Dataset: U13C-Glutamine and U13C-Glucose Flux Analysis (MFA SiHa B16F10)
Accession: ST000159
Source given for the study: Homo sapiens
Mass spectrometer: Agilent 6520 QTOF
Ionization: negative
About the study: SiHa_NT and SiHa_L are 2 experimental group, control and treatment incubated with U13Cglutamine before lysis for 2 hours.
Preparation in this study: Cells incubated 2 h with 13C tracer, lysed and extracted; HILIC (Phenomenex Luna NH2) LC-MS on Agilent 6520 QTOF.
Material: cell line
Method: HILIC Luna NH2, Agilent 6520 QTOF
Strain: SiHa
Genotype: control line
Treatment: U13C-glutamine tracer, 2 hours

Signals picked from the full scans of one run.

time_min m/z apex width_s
1.02 370.869 1.1e3 65
1.02 291.097 1.0e3 7
1.04 192.068 1.4e3 23
1.05 194.937 3.2e3 26
1.05 465.156 1.5e3 9
1.10 249.032 2.5e3 13
1.10 409.244 1.2e3 8
1.12 406.158 1.7e3 56
1.12 352.858 1.3e3 58
1.15 270.882 1.9e3 65
1.15 1041.042 1.2e3 32
1.19 176.928 1.2e3 25
1.20 274.880 1.3e3 10
1.24 358.882 1.1e3 21
1.24 332.270 1.1e3 20
1.25 272.104 1.4e3 32
1.30 194.937 2.7e3 6
1.30 297.028 1.2e3 43
1.30 311.905 1.1e3 43
1.30 120.036 1.0e3 7
1.32 286.101 1.1e3 31
1.37 194.904 1.6e3 8
1.42 150.936 1.0e3 15
1.44 249.029 2.5e3 32
1.45 285.046 2.4e3 90
1.45 327.026 1.0e3 27
1.47 194.936 2.7e3 21
1.47 261.055 1.7e3 14
1.47 257.925 1.4e3 44
1.50 290.060 1.0e3 23
1.52 443.132 1.8e3 35
1.52 318.148 1.0e3 76
1.54 325.031 1.8e3 43
1.54 332.269 1.2e3 35
1.55 270.879 1.8e3 26
1.57 293.889 1.3e3 10
1.57 442.133 1.1e3 13
1.59 192.903 1.3e3 33
1.60 235.181 1.2e3 48
1.62 392.293 2.4e3 6
1.62 380.904 1.7e3 59
1.62 260.921 1.0e3 34
1.64 274.881 1.1e3 50
1.64 286.103 1.1e3 15
1.64 968.000 1.0e3 44
1.67 409.240 1.2e3 38
1.70 192.905 1.3e3 18
1.70 259.920 1.1e3 36
1.74 272.101 1.2e3 13
1.74 259.923 1.0e3 13
1.77 261.057 1.6e3 41
1.77 442.134 1.2e3 8
1.80 286.100 1.1e3 13
1.84 249.033 3.3e3 19
1.89 345.090 3.0e3 17
1.89 1041.041 2.4e3 4
1.89 233.045 2.1e3 10
1.89 120.037 2.0e3 31
1.89 176.928 1.4e3 54
1.89 389.121 1.3e3 8
1.89 192.902 1.3e3 30
1.89 475.291 1.1e3 7
1.89 353.139 1.0e3 21
1.90 304.064 2.1e3 27
1.90 361.190 1.7e3 36
1.90 347.092 1.5e3 16
1.90 134.973 1.4e3 26
1.90 306.071 1.4e3 18
1.90 329.095 1.1e3 15
1.92 274.053 2.6e3 20
1.92 334.142 1.6e3 20
1.92 291.102 1.5e3 21
1.92 388.134 1.5e3 7
1.92 196.912 1.1e3 10
1.94 288.068 1.7e3 21
1.94 138.940 1.5e3 25
1.94 331.104 1.5e3 12
1.94 377.186 1.1e3 31
1.95 233.924 2.7e3 21
1.95 318.148 1.7e3 14
1.95 312.987 1.7e3 43
1.95 461.281 1.2e3 9
1.95 277.120 1.2e3 25
1.95 477.287 1.1e3 7
1.95 196.993 1.1e3 21
1.95 404.224 1.1e3 6
1.97 288.910 2.3e3 17
1.97 233.046 2.2e3 130
1.97 432.261 1.8e3 32
1.97 339.034 1.7e3 21
1.97 289.066 1.7e3 7
1.97 449.288 1.3e3 10
1.97 250.076 1.0e3 25
1.97 402.999 1.0e3 15
1.99 176.983 2.5e3 32
1.99 389.124 1.6e3 11
1.99 364.887 1.3e3 11
1.99 209.070 1.2e3 18
1.99 261.129 1.2e3 13
1.99 290.067 1.2e3 20
1.99 330.997 1.1e3 14
1.99 370.872 1.1e3 6
2.00 141.017 3.2e3 27
2.00 249.037 2.8e3 17
2.00 234.924 2.6e3 16
2.00 448.260 1.4e3 13
2.00 214.914 1.4e3 23
2.00 293.892 1.3e3 15
2.02 393.153 1.1e3 15
2.04 405.167 2.1e3 5
2.04 208.073 2.1e3 10
2.04 263.013 1.9e3 10
2.04 433.283 1.4e3 12
2.05 254.960 1.8e3 33
2.05 404.232 1.2e3 35
2.07 174.059 2.5e3 40
2.09 137.937 1.2e3 28
2.09 607.379 1.1e3 33
2.10 192.070 2.2e3 33
2.10 155.061 1.0e3 64
2.12 416.269 1.5e3 32
2.12 270.881 1.3e3 12
2.12 263.106 1.0e3 6
2.12 304.168 1.0e3 29
2.14 461.289 1.4e3 24
2.14 61.990 1.1e3 30
2.15 246.941 1.3e3 9
2.15 138.938 1.0e3 15
2.19 168.963 2.4e3 24
2.19 581.364 1.2e3 19
2.20 695.316 1.2e3 28
2.24 343.171 3.2e3 28
2.24 413.197 2.2e3 29
2.24 242.176 1.3e3 13
2.24 263.098 1.1e3 6
2.25 206.163 1.5e3 27
2.25 441.135 1.2e3 24
2.25 459.302 1.1e3 20
2.27 352.085 1.5e3 14
2.27 433.283 1.2e3 12
2.27 120.037 1.1e3 7
2.29 289.081 3.1e3 27
2.29 399.115 1.5e3 12
2.30 219.175 2.4e3 23
2.30 256.090 1.1e3 12
2.34 446.192 3.2e3 29
2.34 219.044 3.0e3 135
2.34 318.097 1.7e3 29
2.34 150.935 1.7e3 23
2.34 123.013 1.3e3 9
2.35 399.119 1.9e3 18
2.35 373.143 1.0e3 20
2.37 123.011 1.4e3 18
2.37 361.185 1.1e3 11
2.37 279.114 1.0e3 7
2.39 345.278 1.2e3 18
2.40 208.069 1.2e3 12
2.40 302.098 1.0e3 5
2.42 227.200 1.5e3 42
2.42 329.288 1.4e3 11
2.42 152.931 1.2e3 46
2.42 121.043 1.1e3 28
2.42 401.325 1.1e3 15
2.42 212.081 1.1e3 12
2.44 171.006 3.0e3 24
2.44 405.302 2.3e3 19
2.44 628.514 1.7e3 17
2.44 438.173 1.0e3 19
2.45 389.306 2.8e3 18
2.45 343.166 2.3e3 6
2.45 203.053 2.1e3 44
2.45 341.123 1.8e3 14
2.45 281.248 1.5e3 20
2.45 793.309 1.3e3 19
2.47 336.326 2.4e3 11
2.47 701.588 2.1e3 12
2.47 256.087 1.2e3 6
2.47 224.027 1.1e3 15
2.49 641.571 1.7e3 14
2.49 120.037 1.5e3 11
2.49 601.240 1.5e3 19
2.49 443.135 1.3e3 33
2.49 314.079 1.2e3 12
2.49 240.060 1.1e3 11
2.50 233.155 2.4e3 11
2.50 328.116 2.4e3 18
2.50 551.344 1.8e3 12
2.50 359.121 1.4e3 12
2.50 533.392 1.2e3 10
2.50 684.598 1.1e3 19
2.52 477.354 1.6e3 15
2.52 297.049 1.3e3 17
2.52 625.503 1.3e3 11
2.52 479.175 1.1e3 14
2.52 273.097 1.0e3 10
2.52 958.971 1.0e3 88
2.54 93.035 2.8e3 11
2.54 235.181 2.6e3 12
2.54 465.161 2.6e3 8
2.54 441.132 2.5e3 21
2.54 272.102 2.0e3 16
2.54 611.359 1.1e3 11
2.55 332.270 1.3e3 14
2.57 552.337 2.5e3 18
2.57 272.103 1.8e3 9
2.57 212.077 1.6e3 19
2.57 177.043 1.1e3 7
2.59 538.346 1.6e3 15
2.59 183.076 1.4e3 32
2.60 331.267 3.3e3 36
2.60 997.014 2.1e3 26
2.60 578.349 1.0e3 14
2.62 492.344 2.0e3 12
2.62 592.360 1.4e3 12
2.62 602.341 1.3e3 13
2.62 194.080 1.2e3 13
2.64 564.348 1.6e3 16
2.64 994.941 1.4e3 17
2.65 568.363 2.4e3 16
2.65 508.341 2.0e3 14
2.65 594.379 2.0e3 16
2.65 480.311 2.0e3 16
2.65 134.047 1.7e3 16
2.65 585.358 1.6e3 10
2.65 208.074 1.4e3 15
2.65 567.362 1.2e3 18
2.67 556.330 2.9e3 15
2.67 409.239 1.7e3 24
2.67 292.890 1.5e3 44
2.67 437.265 1.4e3 11
2.67 494.352 1.2e3 11
2.69 484.134 1.1e3 16
2.69 944.937 1.0e3 12
2.70 265.156 2.0e3 4
2.70 336.898 1.1e3 23
2.72 374.140 1.5e3 18
2.72 258.923 1.1e3 26
2.74 286.047 1.4e3 42
2.75 473.094 2.8e3 109
2.75 705.990 2.7e3 5
2.75 471.081 2.2e3 63
2.75 967.996 1.4e3 26
2.75 554.160 1.2e3 12
2.77 982.996 3.2e3 6
2.77 999.920 2.8e3 6
2.77 131.035 1.6e3 12
2.77 691.977 1.4e3 6
2.77 319.006 1.2e3 28
2.79 247.052 1.1e3 10
2.80 556.172 2.8e3 29
2.80 470.082 1.0e3 48
2.82 280.980 2.5e3 16
2.82 400.128 1.3e3 14
2.84 472.095 1.5e3 79
2.84 415.143 1.2e3 31
2.84 177.043 1.1e3 7
2.84 153.016 1.0e3 30
2.85 363.019 2.6e3 58
2.87 401.133 1.9e3 42
2.87 409.245 1.1e3 8
2.89 349.237 1.4e3 6
2.89 267.034 1.0e3 8
2.89 279.087 1.0e3 30
2.90 249.077 1.4e3 21
2.90 489.277 1.1e3 19
2.92 473.281 2.6e3 15
2.92 433.138 1.9e3 15
2.92 413.129 1.6e3 94
2.92 389.309 1.3e3 15
2.92 352.220 1.2e3 7
2.94 659.512 1.6e3 21
2.94 719.531 1.4e3 22
2.94 557.331 1.1e3 40
2.95 841.505 2.1e3 16
2.95 588.438 1.9e3 19
2.95 513.306 1.6e3 18
2.95 870.534 1.1e3 16
2.95 243.064 1.1e3 6
2.97 843.517 2.6e3 17
2.97 746.549 1.7e3 17
2.97 527.323 1.6e3 19
2.99 483.298 2.6e3 17
2.99 469.284 2.5e3 15
2.99 131.033 1.8e3 9
2.99 183.079 1.4e3 8
3.00 411.241 2.5e3 15
3.00 817.501 2.5e3 18
3.00 791.487 2.2e3 19
3.00 358.955 1.8e3 51
3.00 842.511 1.1e3 18
3.00 239.024 1.1e3 16
3.00 571.348 1.0e3 22
3.02 397.227 2.6e3 18
3.02 869.529 2.4e3 17
3.02 844.521 1.6e3 19
3.02 524.275 1.5e3 10
3.02 338.207 1.4e3 14
3.02 177.043 1.2e3 9
3.02 275.108 1.1e3 38
3.04 614.455 2.4e3 20
3.04 441.256 1.6e3 18
3.04 463.294 1.5e3 19
3.04 524.283 1.3e3 17
3.05 298.989 2.8e3 61
3.05 377.239 2.7e3 11
3.05 771.560 2.4e3 12
3.05 221.010 2.2e3 14
3.05 455.267 1.7e3 14
3.05 392.286 1.6e3 21
3.05 485.277 1.4e3 8
3.05 694.501 1.2e3 24
3.05 526.295 1.2e3 19
3.05 279.036 1.1e3 11
3.05 529.303 1.1e3 13
3.05 501.285 1.0e3 11
3.07 250.144 1.6e3 16
3.07 437.269 1.4e3 10
3.07 818.512 1.4e3 8
3.07 662.843 1.0e3 16
3.09 148.991 2.8e3 67
3.09 845.532 2.5e3 19
3.09 462.299 1.6e3 17
3.09 441.251 1.6e3 21
3.09 280.165 1.4e3 18
3.09 498.263 1.2e3 23
3.09 501.280 1.1e3 20
3.09 615.452 1.1e3 14
3.10 793.501 2.0e3 21
3.10 762.551 1.8e3 15
3.10 685.529 1.5e3 19
3.10 660.840 1.4e3 13
3.10 263.096 1.4e3 22
3.12 422.324 1.6e3 11
3.12 846.546 1.5e3 17
3.12 499.287 1.3e3 21
3.12 258.921 1.0e3 42
3.12 150.936 1.0e3 8
3.14 554.158 2.0e3 54
3.14 795.518 1.7e3 22
3.14 660.847 1.2e3 17
3.14 155.947 1.2e3 66
3.14 465.164 1.2e3 12
3.14 485.283 1.0e3 15
3.14 341.191 1.0e3 8
3.15 500.278 3.3e3 18
3.15 478.295 3.0e3 20
3.15 118.981 1.8e3 74
3.15 452.277 1.6e3 14
3.17 464.313 3.1e3 18
3.17 436.282 2.9e3 18
3.17 771.545 2.7e3 5
3.17 280.980 2.4e3 39
3.17 493.338 1.9e3 20
3.17 481.304 1.8e3 19
3.17 362.013 1.5e3 66
3.17 746.535 1.3e3 4
3.19 218.039 1.4e3 43
3.19 886.559 1.0e3 20
3.20 247.055 1.1e3 8
3.20 796.525 1.1e3 25
3.20 155.949 1.1e3 10
3.22 341.116 1.4e3 5
3.22 847.548 1.3e3 26
3.22 823.543 1.1e3 33
3.22 153.016 1.1e3 10
3.24 836.544 2.8e3 19
3.24 223.024 1.1e3 47
3.24 263.102 1.1e3 23
3.24 183.010 1.0e3 10
3.25 398.120 1.7e3 93
3.25 177.043 1.3e3 21
3.27 749.553 1.6e3 17
3.27 251.131 1.3e3 11
3.27 389.298 1.1e3 4
3.29 463.094 2.1e3 109
3.29 771.520 2.1e3 25
3.29 275.169 1.7e3 8
3.29 319.005 1.0e3 29
3.30 388.251 1.8e3 20
3.30 360.009 1.5e3 65
3.30 309.104 1.5e3 11
3.30 292.893 1.1e3 16
3.30 798.537 1.0e3 31
3.32 275.166 2.1e3 19
3.32 558.180 2.0e3 57
3.32 187.041 1.4e3 30
3.32 183.014 1.2e3 21
3.32 848.549 1.2e3 19
3.32 107.035 1.0e3 8
3.34 309.100 2.3e3 45
3.34 400.126 1.8e3 62
3.34 308.160 1.5e3 11
3.34 134.047 1.2e3 24
3.34 239.023 1.1e3 9
3.34 734.508 1.1e3 4
3.35 765.563 1.1e3 8
3.35 738.516 1.1e3 12
3.37 797.534 1.6e3 38
3.39 862.564 1.6e3 23
3.39 199.170 1.2e3 27
